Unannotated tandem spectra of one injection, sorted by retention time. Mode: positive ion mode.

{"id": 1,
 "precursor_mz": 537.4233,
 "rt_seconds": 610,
 "peaks": [[135.0539, 42], [200.8609, 38], [207.1774, 40], [279.1182, 37], [281.1234, 39], [283.1493, 39], [313.2762, 39], [336.9209, 74], [384.7280, 37], [404.9081, 58], [413.1867, 36], [417.4251, 39], [425.2402, 37], [453.7881, 51], [475.3258, 35], [495.3083, 55], [508.5700, 36], [522.3105, 45], [534.9454, 45], [535.2576, 46], [535.3156, 78], [535.3970, 100]]}

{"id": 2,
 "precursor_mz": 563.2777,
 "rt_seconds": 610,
 "peaks": [[156.9381, 23], [158.9608, 26], [226.9518, 66], [233.0959, 24], [251.1196, 21], [299.1979, 22], [362.9287, 31], [420.1785, 21], [430.9198, 30], [448.2620, 21], [474.1940, 27], [479.2428, 28], [489.2276, 36], [491.2129, 35], [503.2427, 94], [504.2488, 62], [505.2537, 47], [532.2434, 100], [533.2545, 44], [534.2555, 38], [535.2693, 30], [560.3922, 24]]}

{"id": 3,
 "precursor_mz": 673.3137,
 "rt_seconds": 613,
 "peaks": [[128.9592, 30], [163.0806, 32], [173.0807, 30], [200.9540, 32], [220.1805, 30], [226.9505, 75], [295.0844, 32], [336.9372, 33], [371.8881, 30], [472.8914, 41], [509.1994, 33], [527.2143, 45], [528.2332, 30], [540.8903, 47], [542.2372, 40], [642.2803, 100], [643.2930, 81], [644.2943, 44], [669.4688, 47], [670.4804, 70], [671.3585, 36], [671.4049, 46]]}

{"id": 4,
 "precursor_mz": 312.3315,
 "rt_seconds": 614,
 "peaks": [[100.0706, 70], [116.1041, 78], [131.0082, 88], [135.0436, 82], [144.1355, 90], [158.9716, 82], [200.1986, 74], [212.1368, 100], [216.9966, 100], [242.2389, 80], [242.9271, 96], [247.1892, 78], [293.2820, 76], [309.2086, 82], [310.1333, 70]]}

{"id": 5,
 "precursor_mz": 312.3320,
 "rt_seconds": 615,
 "peaks": [[74.0932, 51], [85.8833, 65], [87.9111, 51], [102.0956, 71], [106.9482, 59], [107.1006, 100], [107.9657, 64], [149.1313, 51], [171.9853, 59], [173.1278, 59], [174.9383, 59], [175.1053, 63], [201.0216, 59], [223.0008, 58], [227.1001, 67], [239.2403, 56], [250.9173, 83], [252.2305, 56], [256.2703, 54], [297.2146, 54], [310.1611, 56], [310.3358, 63]]}

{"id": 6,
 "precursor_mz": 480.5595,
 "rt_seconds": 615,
 "peaks": [[140.9915, 61], [158.9931, 60], [193.1234, 57], [197.9772, 56], [235.0995, 64], [239.1233, 59], [242.2852, 53], [257.3036, 66], [264.8704, 63], [279.0149, 57], [295.1834, 59], [309.1595, 71], [312.3487, 67], [365.1522, 61], [374.1789, 69], [379.2974, 67], [388.8455, 64], [396.2756, 57], [413.2611, 100], [444.0769, 56], [446.2983, 67], [462.2945, 66]]}

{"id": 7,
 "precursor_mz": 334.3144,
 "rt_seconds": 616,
 "peaks": [[48.0153, 72], [129.9861, 70], [195.0617, 69], [203.8080, 61], [219.1422, 89], [265.9536, 80], [283.0656, 72], [291.1930, 80], [292.9038, 100], [301.1772, 70], [315.2363, 55], [331.2224, 94], [332.1527, 100], [332.3074, 48], [332.3321, 55]]}

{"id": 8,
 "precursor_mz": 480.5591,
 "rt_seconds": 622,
 "peaks": [[111.1173, 54], [121.0959, 54], [163.1142, 54], [166.0659, 49], [201.0985, 48], [223.1264, 48], [237.0482, 64], [242.9222, 49], [254.1473, 62], [270.3202, 51], [287.1544, 56], [301.2195, 54], [348.0652, 49], [390.2139, 48], [416.9548, 52], [418.7001, 48], [434.2480, 49], [436.3492, 48], [437.3475, 100], [438.3678, 66], [445.1318, 48], [478.2985, 63]]}

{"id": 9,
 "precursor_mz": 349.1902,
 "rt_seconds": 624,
 "peaks": [[136.9074, 100], [226.9506, 69], [251.0281, 73], [270.8349, 88], [289.0373, 69], [331.2880, 86], [333.1599, 94], [347.1671, 77], [347.2018, 86], [347.2555, 81]]}

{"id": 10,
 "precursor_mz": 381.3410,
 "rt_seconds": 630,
 "peaks": [[107.9626, 75], [140.0668, 64], [178.0195, 71], [184.8963, 95], [198.9868, 82], [222.1192, 73], [242.8528, 96], [243.9395, 73], [280.1234, 87], [312.8311, 73], [343.2172, 100], [379.2704, 75]]}

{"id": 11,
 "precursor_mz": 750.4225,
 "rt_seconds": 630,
 "peaks": [[158.9667, 11], [184.0718, 8], [226.0668, 8], [226.9528, 12], [231.0827, 10], [262.8859, 10], [311.1577, 10], [338.9167, 11], [381.3452, 10], [413.8850, 11], [473.3148, 10], [496.3377, 8], [563.3929, 10], [572.7948, 9], [610.8215, 10], [683.4370, 14], [709.3749, 100], [710.3784, 44], [711.3813, 53], [712.3874, 21], [747.8508, 16], [750.4141, 12]]}

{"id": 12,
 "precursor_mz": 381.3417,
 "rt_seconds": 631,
 "peaks": [[168.9762, 59], [175.0474, 50], [175.1528, 79], [219.1097, 57], [340.3506, 100], [379.1464, 54]]}

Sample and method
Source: Cyanobacteria
MS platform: maXis
Preparation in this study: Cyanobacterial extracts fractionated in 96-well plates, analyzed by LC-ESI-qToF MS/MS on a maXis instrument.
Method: LC-ESI-qToF MS/MS, maXis
Study: Cyanobacteria
Repository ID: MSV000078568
